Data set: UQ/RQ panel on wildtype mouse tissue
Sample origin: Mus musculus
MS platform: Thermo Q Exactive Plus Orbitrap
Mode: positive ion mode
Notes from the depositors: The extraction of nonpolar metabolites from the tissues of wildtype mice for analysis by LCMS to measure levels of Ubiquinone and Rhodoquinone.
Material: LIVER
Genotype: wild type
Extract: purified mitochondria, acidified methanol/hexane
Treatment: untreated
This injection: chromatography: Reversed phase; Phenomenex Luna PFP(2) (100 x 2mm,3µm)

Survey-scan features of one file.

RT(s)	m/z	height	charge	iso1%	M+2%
500	744.6	1.4e4	-	-	-
500	640.6	2.5e4	-	-	-
500	639.6	1.5e4	-	-	-
501	904.8	6.9e4	-	-	-
501	697.7	2.0e4	-	-	-
501	612.6	6.0e4	1	49	-
501	644.5	3.8e4	-	-	-
501	969.7	2.5e4	-	-	-
501	702.4	2.2e4	-	-	-
501	617.5	1.7e4	-	-	-
501	656.5	1.5e4	-	-	-
501	761.6	1.5e4	-	-	-
501	615.6	6.7e4	-	-	-
501	628.5	3.6e4	1	38	-
501	638.6	3.0e4	-	-	-
501	631.6	3.0e4	-	-	-
501	658.5	2.3e4	-	-	-
501	669.6	2.3e4	-	-	-
501	690.5	1.8e4	-	-	-
501	611.6	1.7e4	-	-	-
501	787.6	1.3e4	-	-	-
501	621.4	3.5e4	-	-	-
501	716.6	2.5e4	-	-	-
501	688.5	2.5e4	-	-	-
501	760.6	1.8e4	1	28	-
501	764.7	1.3e4	1	61	-
501	667.6	1.2e4	-	-	-
502	783.7	2.5e4	-	-	-
502	716.5	2.2e4	-	-	-
502	700.6	1.3e4	-	-	-
502	640.6	2.6e4	-	-	-
502	738.5	1.4e4	-	-	-
502	669.6	2.3e4	-	-	-
502	604.5	3.9e4	-	-	-
502	630.5	2.0e4	-	-	-
503	629.5	1.6e4	-	-	-
503	638.6	2.9e4	-	-	-
503	700.6	1.3e4	-	-	-
503	612.6	5.1e4	-	-	-
503	915.7	2.9e4	-	-	-
503	603.5	9.3e4	-	-	-
503	883.8	4.8e4	-	-	-
503	628.5	3.7e4	-	-	-
503	639.6	1.3e4	-	-	-
503	672.5	3.1e4	-	-	-
503	667.6	1.3e4	-	-	-
504	717.6	1.4e4	-	-	-
504	615.6	6.3e4	-	-	-
504	702.5	2.0e4	-	-	-
504	603.5	8.8e4	-	-	-
504	884.8	2.9e4	-	-	-
504	639.6	1.4e4	-	-	-
504	612.6	5.4e4	-	-	-
504	610.6	4.0e4	1	47	-
504	610.2	1.6e4	-	-	-
504	632.6	1.5e4	-	-	-
504	629.5	1.6e4	-	-	-
504	616.6	3.3e4	-	-	-
504	688.5	3.2e4	-	-	-
504	638.6	2.7e4	-	-	-
504	910.8	2.6e4	-	-	-
505	883.8	5.1e4	-	-	-
505	702.5	1.8e4	-	-	-
505	774.6	1.6e4	-	-	-
505	946.7	1.4e4	-	-	-
505	890.7	1.4e4	-	-	-
505	899.8	6.8e4	-	-	-
505	641.4	6.4e4	-	-	-
505	614.6	5.0e4	-	-	-
505	686.4	3.2e4	-	-	-
505	613.6	3.0e4	-	-	-
505	640.6	2.8e4	-	-	-
505	901.8	2.1e4	-	-	-
505	730.4	1.8e4	-	-	-
505	775.6	1.5e4	-	-	-
505	656.5	1.5e4	-	-	-
505	783.7	1.5e4	1	64	-
505	843.7	1.5e4	1	63	-
505	949.7	1.4e4	-	-	-
505	874.8	1.4e4	-	-	-
505	766.5	3.0e4	-	-	-
505	643.5	1.7e4	-	-	-
505	738.5	1.3e4	-	-	-
505	681.5	5.8e4	-	-	-
505	644.5	4.0e4	-	-	-
505	672.5	3.4e4	-	-	-
505	716.6	2.3e4	-	-	-
505	904.8	3.3e4	-	-	-
505	688.5	2.9e4	-	-	-
505	669.6	2.3e4	-	-	-
505	906.9	2.9e4	-	-	-
506	610.6	4.4e4	-	-	-
506	644.5	3.4e4	-	-	-
506	878.8	3.9e4	1	56	-
506	700.6	1.4e4	-	-	-
506	883.8	4.6e4	1	65	-
506	694.5	1.5e4	-	-	-
506	601.5	1.3e4	-	-	-
506	604.5	5.3e4	-	-	-
506	900.8	4.1e4	-	-	-
506	915.7	3.5e4	-	-	-
506	766.5	3.0e4	-	-	-
506	630.6	2.8e4	-	-	-
506	843.7	1.4e4	-	-	-
506	842.7	1.4e4	-	-	-
506	965.7	1.3e4	-	-	-
506	716.6	2.3e4	-	-	-
506	610.6	4.4e4	-	-	-
506	644.5	4.1e4	-	-	-
506	640.6	2.9e4	-	-	-
506	702.5	2.0e4	-	-	-
506	667.6	1.3e4	-	-	-
507	638.6	2.9e4	-	-	-
507	934.9	2.4e4	-	-	-
507	767.5	2.0e4	-	-	-
507	697.7	1.7e4	1	30	-
507	857.7	1.7e4	-	-	-
507	612.6	6.3e4	1	43	-
507	908.7	3.1e4	-	-	-
507	916.7	2.2e4	-	-	-
507	632.6	2.0e4	-	-	-
507	952.8	1.5e4	-	-	-
507	877.7	1.3e4	-	-	-
507	628.5	3.9e4	-	-	-
507	932.9	1.8e4	-	-	-
507	681.5	5.7e4	-	-	-
507	631.6	3.3e4	-	-	-
507	658.5	2.4e4	-	-	-
507	819.6	1.9e4	-	-	-
507	840.7	1.4e4	-	-	-
507	869.7	6.1e4	-	-	-
507	943.7	3.4e4	1	69	-
507	688.5	3.0e4	-	-	-
507	938.7	2.5e4	-	-	-
507	841.7	2.1e4	-	-	-
507	719.5	1.5e4	1	53	-
507	629.5	1.5e4	-	-	-
507	947.7	1.5e4	-	-	-
507	610.2	1.5e4	-	-	-
508	668.6	5.1e4	1	49	-
508	696.7	4.2e4	-	-	-
508	600.5	3.0e4	-	-	-
508	702.5	1.8e4	-	-	-
508	738.5	1.7e4	-	-	-
508	883.8	3.7e4	-	-	-
508	628.5	3.7e4	-	-	-
508	686.4	3.5e4	-	-	-
508	638.6	2.9e4	-	-	-
508	703.5	1.5e4	-	-	-
508	610.6	4.3e4	-	-	-
508	604.5	3.6e4	-	-	-
508	688.5	2.8e4	-	-	-
509	717.6	1.4e4	-	-	-
509	681.5	6.0e4	-	-	-
509	696.6	4.5e4	1	41	-
509	658.5	2.9e4	-	-	-
509	630.6	2.3e4	-	-	-
509	656.5	1.6e4	1	64	-
509	843.7	1.6e4	-	-	-
509	610.2	1.3e4	-	-	-
509	766.5	3.0e4	-	-	-
509	904.8	1.5e4	-	-	-
509	629.5	1.5e4	-	-	-
509	667.6	1.3e4	-	-	-
509	827.6	1.3e4	-	-	-
509	612.6	6.4e4	-	-	-
509	668.6	5.3e4	-	-	-
509	672.5	3.1e4	-	-	-
509	640.6	2.9e4	1	51	-
509	600.5	2.6e4	-	-	-
509	688.5	2.6e4	-	-	-
509	716.5	2.4e4	-	-	-
509	611.6	1.9e4	-	-	-
509	744.6	1.5e4	1	67	-
509	697.7	2.4e4	1	28	-
509	601.5	1.7e4	-	-	-
509	700.6	1.5e4	-	-	-
510	628.5	3.4e4	-	-	-
510	638.6	3.1e4	1	48	-
510	630.6	2.1e4	-	-	-
510	603.5	9.7e4	-	-	-
510	716.6	2.3e4	-	-	-
510	813.6	1.4e4	-	-	-
510	857.6	1.4e4	-	-	-
510	904.8	1.6e4	-	-	-
511	610.6	4.4e4	-	-	-
511	638.6	2.9e4	-	-	-
511	656.5	1.3e4	-	-	-
511	640.6	2.8e4	-	-	-
511	774.6	1.8e4	-	-	-
511	631.6	2.6e4	-	-	-
511	658.5	2.4e4	-	-	-
511	907.9	1.7e4	-	-	-
511	672.5	2.9e4	-	-	-
511	766.5	3.1e4	-	-	-
511	612.6	6.8e4	-	-	-
511	628.5	4.1e4	-	-	-
511	688.5	2.8e4	-	-	-
511	601.5	1.7e4	1	21	-
511	744.6	1.4e4	-	-	-
